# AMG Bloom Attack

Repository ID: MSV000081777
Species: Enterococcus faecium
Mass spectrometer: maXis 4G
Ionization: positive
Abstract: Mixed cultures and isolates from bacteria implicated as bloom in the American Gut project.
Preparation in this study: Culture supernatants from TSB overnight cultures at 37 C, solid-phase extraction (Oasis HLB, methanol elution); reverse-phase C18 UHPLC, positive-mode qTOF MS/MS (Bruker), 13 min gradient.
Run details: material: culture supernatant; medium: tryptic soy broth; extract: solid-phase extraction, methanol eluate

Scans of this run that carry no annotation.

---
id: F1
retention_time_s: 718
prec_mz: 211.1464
mz: [86.098, 98.060, 111.095, 114.092, 155.162, 168.079, 193.079, 200.971, 207.886, 211.147]
intensity: [13, 4, 4, 10, 3, 7, 4, 4, 3, 100]

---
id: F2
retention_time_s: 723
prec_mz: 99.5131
mz: [74.930, 88.006, 88.985, 89.007, 90.951, 97.010]
intensity: [5, 18, 7, 8, 7, 100]

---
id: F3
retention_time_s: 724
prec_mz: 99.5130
mz: [80.013, 88.005, 89.002, 96.964, 97.010, 98.008]
intensity: [4, 10, 4, 8, 100, 6]

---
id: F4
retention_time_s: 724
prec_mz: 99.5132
mz: [88.003, 89.003, 92.952, 96.010, 97.010, 97.092, 98.007]
intensity: [31, 7, 4, 5, 100, 3, 7]

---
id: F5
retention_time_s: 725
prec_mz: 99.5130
mz: [87.004, 88.005, 91.964, 96.095, 97.010, 98.012]
intensity: [5, 13, 3, 4, 100, 7]

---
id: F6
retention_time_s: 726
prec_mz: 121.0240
mz: [78.933, 88.006, 97.009, 103.938, 105.071, 106.016, 106.073, 110.958, 114.980]
intensity: [6, 12, 16, 6, 100, 23, 19, 10, 4]

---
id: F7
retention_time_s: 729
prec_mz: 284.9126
mz: [115.968, 192.874, 210.887, 218.873, 228.896, 230.878, 243.882, 261.901, 279.908, 281.906]
intensity: [22, 17, 22, 17, 49, 18, 27, 35, 100, 17]

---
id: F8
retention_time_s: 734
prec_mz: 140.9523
mz: [116.970, 118.955, 119.955, 126.937, 126.977, 128.963, 129.032, 130.955, 140.952]
intensity: [6, 5, 6, 18, 8, 10, 8, 10, 100]

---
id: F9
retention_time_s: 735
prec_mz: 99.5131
mz: [87.004, 88.007, 88.884, 96.010, 97.010, 98.008]
intensity: [35, 48, 5, 43, 100, 27]

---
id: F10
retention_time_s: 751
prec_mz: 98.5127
mz: [78.000, 82.996, 86.010, 87.006, 88.028, 90.946, 95.012, 96.011]
intensity: [6, 7, 5, 74, 8, 4, 22, 100]

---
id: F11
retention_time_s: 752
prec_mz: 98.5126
mz: [78.000, 87.004, 88.024, 89.972, 95.014, 96.011]
intensity: [30, 100, 12, 4, 8, 93]

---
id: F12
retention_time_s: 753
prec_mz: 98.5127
mz: [78.002, 86.007, 86.914, 87.005, 90.947, 95.010, 96.009, 97.011]
intensity: [6, 6, 9, 100, 8, 5, 79, 5]

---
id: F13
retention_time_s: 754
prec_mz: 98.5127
mz: [77.998, 82.035, 86.005, 87.004, 88.006, 89.938, 90.950, 95.014, 96.011, 97.007]
intensity: [23, 9, 9, 100, 7, 5, 14, 7, 51, 8]

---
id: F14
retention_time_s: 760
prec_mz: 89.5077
mz: [78.002, 86.009, 87.004, 87.069]
intensity: [5, 5, 100, 1]

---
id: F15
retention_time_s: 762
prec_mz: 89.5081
mz: [78.027, 86.008, 86.913, 87.006]
intensity: [2, 8, 5, 100]

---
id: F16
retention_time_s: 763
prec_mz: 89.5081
mz: [78.000, 86.007, 87.004]
intensity: [5, 6, 100]

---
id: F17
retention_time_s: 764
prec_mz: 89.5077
mz: [77.999, 86.005, 87.005]
intensity: [11, 5, 100]

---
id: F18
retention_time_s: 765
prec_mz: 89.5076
mz: [81.936, 86.004, 87.004, 87.505]
intensity: [2, 3, 100, 3]

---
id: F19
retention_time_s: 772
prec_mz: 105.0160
mz: [79.056, 80.994, 103.054]
intensity: [23, 32, 100]

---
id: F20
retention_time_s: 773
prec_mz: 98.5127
mz: [74.934, 77.997, 86.008, 87.005, 95.033, 96.009, 96.999]
intensity: [5, 4, 12, 85, 5, 100, 6]

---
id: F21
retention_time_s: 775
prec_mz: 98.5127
mz: [87.005, 90.953, 96.011]
intensity: [100, 17, 45]

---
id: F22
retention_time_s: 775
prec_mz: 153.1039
mz: [80.041, 113.969, 119.948, 123.090, 124.100, 130.053, 130.989, 131.973, 148.980, 153.104]
intensity: [10, 28, 10, 25, 11, 11, 11, 22, 9, 100]
